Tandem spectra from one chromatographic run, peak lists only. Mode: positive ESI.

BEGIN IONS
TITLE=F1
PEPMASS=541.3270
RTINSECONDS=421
200.9498 130
227.1978 102
487.3269 38
531.3374 47
539.8105 47
541.3243 999
END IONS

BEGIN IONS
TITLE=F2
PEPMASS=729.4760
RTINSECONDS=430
158.9640 32
227.1980 31
307.2630 37
663.4116 27
663.4473 31
708.7513 51
709.7493 33
727.4351 81
727.9376 128
729.4780 999
END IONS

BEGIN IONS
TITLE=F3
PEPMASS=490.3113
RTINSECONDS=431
80.9462 26
89.0585 29
90.9752 38
128.9533 36
137.1331 37
226.9528 23
265.0822 26
487.3256 164
487.3563 193
488.3239 74
490.3106 999
END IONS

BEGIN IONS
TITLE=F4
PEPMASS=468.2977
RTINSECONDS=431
194.9322 21
227.2030 48
468.2956 999
END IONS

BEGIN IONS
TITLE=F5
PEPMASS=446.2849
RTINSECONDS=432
128.9529 94
443.2899 215
443.3340 688
444.3386 270
446.2842 999
END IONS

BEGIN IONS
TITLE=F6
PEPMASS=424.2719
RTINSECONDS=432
324.3244 218
424.2716 999
END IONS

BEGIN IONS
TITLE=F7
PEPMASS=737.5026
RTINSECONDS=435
133.0813 8
158.9612 11
200.9494 7
216.9219 10
226.9506 21
303.2314 10
307.2649 22
694.0710 8
694.4068 15
694.7347 11
734.4324 9
734.9136 7
735.4545 8
737.5038 999
END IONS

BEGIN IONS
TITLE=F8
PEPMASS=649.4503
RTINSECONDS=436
303.2328 5
307.2620 7
612.3835 9
612.8825 12
647.4788 5
649.4503 999
END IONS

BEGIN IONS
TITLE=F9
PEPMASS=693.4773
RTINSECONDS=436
128.9510 73
133.0888 112
158.9664 60
216.9194 139
226.9522 61
307.2598 141
308.2654 67
437.2012 65
439.2233 172
650.0444 175
650.7136 86
651.3823 66
691.4108 62
693.4750 999
END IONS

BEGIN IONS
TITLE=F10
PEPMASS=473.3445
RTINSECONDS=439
128.9544 36
200.9506 62
471.2358 111
473.3439 999
END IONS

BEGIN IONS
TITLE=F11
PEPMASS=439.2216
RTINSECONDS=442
73.0640 72
128.9500 68
153.0867 276
171.0971 139
196.9976 672
198.0003 76
327.0951 999
328.1032 200
329.1027 76
437.1918 125
437.2358 111
437.3273 83
439.2257 207
END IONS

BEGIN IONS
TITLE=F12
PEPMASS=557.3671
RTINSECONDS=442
128.9550 40
226.9509 60
275.1461 44
555.3475 56
557.3687 999
END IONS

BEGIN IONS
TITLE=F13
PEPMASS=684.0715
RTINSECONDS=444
90.9763 43
216.9230 100
226.9498 67
227.2004 67
307.2596 72
640.0403 83
640.3773 70
641.0451 48
684.0727 999
END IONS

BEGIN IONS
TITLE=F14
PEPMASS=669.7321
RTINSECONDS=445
90.9765 23
128.9533 26
200.9514 71
307.2625 80
611.3595 22
625.3697 75
625.6996 69
626.0452 25
626.3861 21
657.6951 22
666.3637 23
669.7296 999
END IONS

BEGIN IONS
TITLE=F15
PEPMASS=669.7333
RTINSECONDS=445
90.9745 20
128.9508 25
133.0898 19
200.9508 51
307.2602 59
437.2307 23
625.3702 145
625.7033 124
626.0400 41
626.3782 36
640.3741 20
655.0606 24
667.3997 24
669.7322 999
END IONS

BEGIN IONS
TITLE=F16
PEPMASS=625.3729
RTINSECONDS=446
393.9717 27
455.9862 21
475.9938 21
477.9885 51
540.0066 102
541.0067 25
558.0162 41
622.0302 999
623.0324 225
625.3719 240
END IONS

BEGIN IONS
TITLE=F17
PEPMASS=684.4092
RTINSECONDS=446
158.9619 31
216.9207 76
218.9182 29
227.2029 66
625.3804 27
625.7020 26
640.0439 330
640.3788 254
640.7137 221
641.0474 82
663.6733 27
670.1493 23
684.4066 999
END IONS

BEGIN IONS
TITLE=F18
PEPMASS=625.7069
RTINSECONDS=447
133.0852 30
307.2629 40
393.9729 30
455.9872 31
477.9916 60
540.0085 100
541.0125 56
558.0154 44
581.3448 47
581.6811 50
622.0309 604
623.0331 537
624.0347 112
625.7073 999
END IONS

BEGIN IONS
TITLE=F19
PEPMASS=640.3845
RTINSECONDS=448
95.0862 14
158.9630 18
226.9512 18
227.2032 15
307.2635 28
336.2208 19
364.2189 27
596.0174 134
596.3549 146
596.6862 69
597.0259 13
597.3533 15
625.3765 18
640.3812 999
END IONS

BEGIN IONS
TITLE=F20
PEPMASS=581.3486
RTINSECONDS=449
89.0595 11
128.9529 14
133.0839 11
194.9391 10
302.2464 413
303.2501 86
307.2620 40
308.2639 10
349.1841 12
481.2679 23
525.3029 10
537.3211 28
566.6862 10
581.3472 999
END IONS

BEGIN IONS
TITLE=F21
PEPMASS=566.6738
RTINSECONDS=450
89.0594 52
158.9653 32
226.9563 24
227.2024 25
307.2681 44
361.1870 21
481.2648 21
493.2661 19
536.3199 24
563.3572 41
563.8641 40
564.3651 22
564.6650 18
566.6714 999
END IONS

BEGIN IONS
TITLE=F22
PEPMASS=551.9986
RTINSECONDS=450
89.0597 28
133.0850 39
158.9659 34
226.9564 18
307.2637 37
481.2642 27
514.8202 21
515.3108 23
519.3388 51
519.8387 32
520.3377 19
548.8279 42
549.3400 18
551.9955 999
END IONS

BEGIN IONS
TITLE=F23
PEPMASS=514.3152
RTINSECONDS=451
89.0568 18
109.0991 27
119.0850 20
128.9529 27
161.1333 18
186.0862 18
227.1258 19
319.1991 20
493.2813 16
511.3218 28
514.3122 999
END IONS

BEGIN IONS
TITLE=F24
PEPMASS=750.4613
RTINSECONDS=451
89.0608 7
133.0859 17
307.2648 43
308.2690 9
684.4156 9
684.9237 9
714.4276 5
747.9561 6
750.4606 999
END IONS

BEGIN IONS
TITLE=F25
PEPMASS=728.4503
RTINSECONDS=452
87.0430 6
89.0589 6
133.0851 15
177.1109 8
307.2663 54
308.2697 7
662.4078 11
725.4393 6
728.4492 999
END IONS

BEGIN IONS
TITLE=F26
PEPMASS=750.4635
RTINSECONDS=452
133.0863 13
307.2659 38
308.2658 13
684.4191 14
684.9295 11
685.4288 5
724.4503 7
750.4622 999
END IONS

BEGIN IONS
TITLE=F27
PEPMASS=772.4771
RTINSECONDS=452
133.0853 15
200.9516 9
226.9520 25
255.2341 50
256.2386 14
307.2655 35
308.2689 9
706.4354 52
706.9374 57
707.4379 23
753.4579 7
768.8002 10
769.4698 8
772.4751 999
END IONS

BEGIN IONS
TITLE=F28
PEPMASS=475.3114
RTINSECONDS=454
133.0837 13
475.3101 999
END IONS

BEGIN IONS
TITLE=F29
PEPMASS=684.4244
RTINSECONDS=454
89.0599 10
133.0842 18
226.9544 10
255.2350 16
307.2653 53
308.2666 7
507.2766 8
618.3852 7
681.0891 8
681.4086 7
681.9199 6
684.4231 999
END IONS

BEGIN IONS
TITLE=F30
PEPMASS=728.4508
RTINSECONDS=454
89.0582 14
133.0866 15
200.9540 8
226.9520 11
255.2320 146
256.2401 16
307.2645 42
507.2814 12
662.4108 62
662.9121 42
663.4062 8
692.4201 9
709.7672 14
728.4504 999
END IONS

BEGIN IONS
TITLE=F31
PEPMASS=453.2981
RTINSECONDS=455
453.2961 999
END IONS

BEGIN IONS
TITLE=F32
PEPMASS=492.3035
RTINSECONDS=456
132.6065 39
158.9635 41
492.3039 999
END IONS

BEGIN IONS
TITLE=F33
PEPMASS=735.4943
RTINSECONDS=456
133.0896 36
200.9550 69
226.9516 68
287.2398 28
305.2519 163
306.2518 35
394.8895 29
706.4347 75
706.9293 39
735.4949 999
END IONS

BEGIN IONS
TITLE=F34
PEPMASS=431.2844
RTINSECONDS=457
90.9746 68
158.9661 67
311.2968 50
317.1354 48
429.2682 116
431.2843 999
END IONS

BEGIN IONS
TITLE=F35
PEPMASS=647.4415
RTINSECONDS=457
200.9541 6
305.2486 8
618.3865 8
645.0628 6
645.3940 6
645.9092 5
647.4422 999
END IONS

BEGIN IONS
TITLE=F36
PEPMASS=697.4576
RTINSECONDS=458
158.9646 21
218.9221 21
226.9520 36
257.2271 14
273.1788 14
491.2524 16
662.4080 41
694.4360 16
694.9410 21
695.4363 19
697.4561 999
END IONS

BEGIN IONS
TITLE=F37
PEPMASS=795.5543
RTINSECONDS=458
794.4863 8
794.9987 5
795.4277 8
795.5534 999
END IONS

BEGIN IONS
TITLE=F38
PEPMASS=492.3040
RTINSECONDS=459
128.9573 80
255.2337 896
256.2402 186
288.9208 53
492.3025 999
END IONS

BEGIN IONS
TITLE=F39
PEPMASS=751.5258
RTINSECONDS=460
751.5270 999
END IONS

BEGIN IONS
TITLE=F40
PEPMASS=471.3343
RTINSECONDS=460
121.1019 8
200.9505 13
468.3380 23
471.3349 999
END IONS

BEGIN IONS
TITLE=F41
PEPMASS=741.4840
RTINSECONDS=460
158.9661 5
200.9523 17
216.9223 10
226.9528 9
283.2664 9
336.9275 7
673.4163 5
738.4645 97
738.9711 64
739.4687 35
739.9659 10
741.4849 999
END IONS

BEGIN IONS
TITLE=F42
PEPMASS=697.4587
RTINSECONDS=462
128.9539 7
133.0862 9
158.9635 10
161.1312 7
226.9522 12
283.2649 7
284.2736 7
421.1789 7
671.7535 8
694.4384 113
694.9371 100
695.4366 43
695.9288 13
697.4583 999
END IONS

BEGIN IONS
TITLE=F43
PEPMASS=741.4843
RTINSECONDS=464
128.9520 9
216.9233 11
226.9512 12
281.2515 14
283.2666 14
617.3928 31
618.3873 10
713.4445 23
714.4496 9
738.4644 318
738.9637 262
739.4647 132
739.9690 51
741.4855 999
END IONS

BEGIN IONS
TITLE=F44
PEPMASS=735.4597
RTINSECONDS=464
158.9648 11
200.9513 15
216.9242 11
226.9494 16
258.9131 11
283.2656 35
284.2715 10
305.2529 17
307.2643 28
617.3919 29
618.3958 12
665.4756 13
733.4565 19
735.4594 999
END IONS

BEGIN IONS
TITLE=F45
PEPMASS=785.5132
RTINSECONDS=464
158.9655 19
226.9555 19
310.9319 20
378.9210 31
661.4214 76
662.4205 24
713.9436 56
714.4476 25
716.4476 22
716.9496 22
782.4874 101
782.9915 107
783.4722 61
785.5120 999
END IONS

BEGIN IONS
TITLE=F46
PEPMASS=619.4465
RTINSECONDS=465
393.9719 5
455.9951 7
475.9980 7
477.9957 10
540.0115 31
558.0229 9
619.4464 999
END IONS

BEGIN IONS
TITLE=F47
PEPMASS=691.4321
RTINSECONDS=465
158.9639 7
216.9239 5
226.9522 10
307.2675 13
620.4482 7
621.4579 5
670.0719 5
691.4318 999
END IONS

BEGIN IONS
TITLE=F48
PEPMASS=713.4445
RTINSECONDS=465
133.0872 16
158.9648 11
226.9489 19
283.2665 11
307.2658 14
519.2674 13
647.4109 35
647.9041 23
648.4019 17
669.4114 14
713.4465 999
END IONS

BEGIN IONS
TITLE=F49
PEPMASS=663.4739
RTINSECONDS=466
107.0854 84
200.9547 197
216.9248 114
264.9315 97
283.2731 97
307.2650 215
596.6996 116
625.8998 141
628.3958 156
629.3974 125
640.7228 129
641.0679 236
661.4191 86
663.4731 999
END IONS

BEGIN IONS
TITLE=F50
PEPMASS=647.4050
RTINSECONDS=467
307.2650 15
626.3865 6
647.4045 999
END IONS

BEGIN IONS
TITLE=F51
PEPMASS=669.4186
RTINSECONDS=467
200.9538 9
307.2635 19
603.3785 62
603.8765 26
604.3759 13
667.4297 6
669.4176 999
END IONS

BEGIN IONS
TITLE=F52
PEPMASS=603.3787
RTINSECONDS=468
307.2646 14
603.3780 999
END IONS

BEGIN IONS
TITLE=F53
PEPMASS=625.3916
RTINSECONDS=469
393.9751 17
415.9796 16
455.9900 15
475.9992 13
477.9932 18
540.0122 59
541.0117 13
558.0187 17
622.0353 611
623.0380 152
625.3916 999
END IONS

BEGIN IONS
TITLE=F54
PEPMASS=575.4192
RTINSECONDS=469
89.0621 13
95.0868 32
109.1027 29
144.0794 23
177.1147 16
206.9042 13
307.2626 70
308.2694 37
309.2772 13
552.6754 18
553.0016 26
553.3391 35
573.3078 16
575.4203 999
END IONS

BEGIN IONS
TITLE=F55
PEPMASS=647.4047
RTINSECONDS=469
80.9476 24
128.9539 26
158.9625 36
254.8964 27
307.2728 24
529.3403 29
581.3643 999
581.8665 574
582.0206 25
582.3674 232
582.8723 40
603.3683 29
603.8874 22
647.4060 694
END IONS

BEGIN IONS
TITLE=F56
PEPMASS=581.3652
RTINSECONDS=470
307.2643 14
581.3649 999
END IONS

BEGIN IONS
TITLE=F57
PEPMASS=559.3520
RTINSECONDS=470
307.2662 15
559.3513 999
END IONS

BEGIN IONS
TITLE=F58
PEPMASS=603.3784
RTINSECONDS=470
158.9642 7
200.9527 11
307.2704 9
485.3170 7
537.3369 223
537.8388 128
538.3397 43
545.3252 10
600.3795 8
603.3782 999
END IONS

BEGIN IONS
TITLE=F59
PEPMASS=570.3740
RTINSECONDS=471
307.2639 42
537.3378 999
537.8394 590
538.3428 184
538.8386 60
END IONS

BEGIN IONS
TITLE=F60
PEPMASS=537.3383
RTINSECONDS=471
307.2664 13
537.3378 999
END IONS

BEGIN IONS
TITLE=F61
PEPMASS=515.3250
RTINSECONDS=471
89.0597 6
95.0861 5
109.1007 5
307.2656 23
515.3248 999
END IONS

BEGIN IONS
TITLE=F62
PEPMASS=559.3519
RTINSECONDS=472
158.9629 7
307.2638 13
493.3076 7
493.8130 11
559.3513 999
END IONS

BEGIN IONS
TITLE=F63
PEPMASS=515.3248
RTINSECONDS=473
307.2646 13
515.3236 999
END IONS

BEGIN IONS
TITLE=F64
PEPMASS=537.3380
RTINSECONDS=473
89.0607 11
128.9515 9
200.9566 20
216.9233 13
307.2655 33
471.2973 64
471.8042 23
472.2953 9
537.3380 999
END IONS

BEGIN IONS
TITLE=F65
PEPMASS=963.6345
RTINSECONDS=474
963.6342 999
END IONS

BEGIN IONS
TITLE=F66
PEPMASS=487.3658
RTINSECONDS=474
158.9650 30
216.9258 32
218.1019 33
487.3662 999
END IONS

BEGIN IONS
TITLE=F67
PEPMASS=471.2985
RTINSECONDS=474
81.0699 15
89.0606 14
95.0846 11
109.1008 10
133.0848 10
161.1325 9
200.9523 19
243.1214 10
307.2706 30
331.1804 13
375.2018 10
463.2836 9
468.2839 12
471.2983 999
END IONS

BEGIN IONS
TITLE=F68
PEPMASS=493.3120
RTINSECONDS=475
81.0707 7
109.1026 7
199.0937 8
307.2643 19
493.3110 999
END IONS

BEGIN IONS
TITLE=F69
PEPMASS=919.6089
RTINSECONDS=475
919.6083 999
END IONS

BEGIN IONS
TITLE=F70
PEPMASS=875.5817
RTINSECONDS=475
875.5818 999
END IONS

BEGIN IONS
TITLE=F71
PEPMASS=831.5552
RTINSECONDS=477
831.5555 999
END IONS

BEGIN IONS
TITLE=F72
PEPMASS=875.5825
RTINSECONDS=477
875.5825 999
END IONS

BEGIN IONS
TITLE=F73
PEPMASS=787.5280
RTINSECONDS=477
787.5281 999
END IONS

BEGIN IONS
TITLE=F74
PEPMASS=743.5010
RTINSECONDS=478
743.5010 999
END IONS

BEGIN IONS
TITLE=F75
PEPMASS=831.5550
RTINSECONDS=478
226.9507 5
829.5356 8
831.5542 999
END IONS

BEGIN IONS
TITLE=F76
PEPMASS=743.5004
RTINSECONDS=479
743.5003 999
END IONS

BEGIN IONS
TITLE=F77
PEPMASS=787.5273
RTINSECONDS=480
785.5082 6
787.5277 999
END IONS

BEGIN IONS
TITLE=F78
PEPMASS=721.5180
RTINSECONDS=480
89.0594 130
133.0871 75
158.9642 42
174.9616 49
307.2653 959
308.2701 167
310.9277 59
351.2943 82
378.9282 42
437.2019 56
655.4454 999
656.4505 335
719.4299 42
721.5144 53
END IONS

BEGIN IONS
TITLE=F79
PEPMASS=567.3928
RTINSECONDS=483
283.2661 8
567.3930 999
END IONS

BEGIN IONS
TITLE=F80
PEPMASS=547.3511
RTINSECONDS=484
283.2676 41
284.2651 8
307.2651 27
547.3506 999
END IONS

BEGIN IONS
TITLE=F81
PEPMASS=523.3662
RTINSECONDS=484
243.1235 6
283.2642 26
284.2697 6
523.3660 999
END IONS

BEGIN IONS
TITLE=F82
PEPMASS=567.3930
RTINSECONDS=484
90.9751 8
158.9655 5
226.9539 14
567.3934 999
END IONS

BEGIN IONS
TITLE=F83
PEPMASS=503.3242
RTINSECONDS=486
283.2658 55
284.2688 15
435.3128 6
503.3239 999
END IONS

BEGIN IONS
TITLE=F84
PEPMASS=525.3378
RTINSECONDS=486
283.2683 39
523.3668 610
525.3368 999
END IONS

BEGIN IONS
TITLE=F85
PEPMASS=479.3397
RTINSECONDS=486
89.0605 10
133.0826 7
199.0949 7
283.2651 202
284.2693 40
285.2686 9
479.3388 999
END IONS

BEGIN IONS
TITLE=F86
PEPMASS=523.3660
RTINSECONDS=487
64.9765 46
231.1228 45
283.2668 110
521.3134 48
523.3657 999
END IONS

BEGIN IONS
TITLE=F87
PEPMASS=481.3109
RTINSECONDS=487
283.2653 44
284.2711 9
479.3386 73
481.3100 999
END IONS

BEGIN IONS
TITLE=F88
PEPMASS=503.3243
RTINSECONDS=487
128.9532 23
283.2676 58
284.2707 15
501.3826 32
503.3240 999
END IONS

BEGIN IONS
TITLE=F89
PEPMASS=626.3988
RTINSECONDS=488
90.9761 7
226.9514 8
309.2809 27
310.2835 8
541.0175 10
559.0229 7
623.0362 87
624.0385 30
626.3987 999
END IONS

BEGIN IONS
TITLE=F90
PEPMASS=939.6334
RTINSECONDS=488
226.9513 6
283.2639 6
939.6333 999
END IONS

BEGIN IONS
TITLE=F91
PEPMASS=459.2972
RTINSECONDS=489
283.2643 53
393.2383 30
457.3553 43
457.4508 26
459.2972 999
END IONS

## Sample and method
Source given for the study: Marine Sediment
MS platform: impact
Method: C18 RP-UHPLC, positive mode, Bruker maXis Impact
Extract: 50% methanol
Material: marine reef sediment
Data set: SEED Sediment Samples Dec 2018
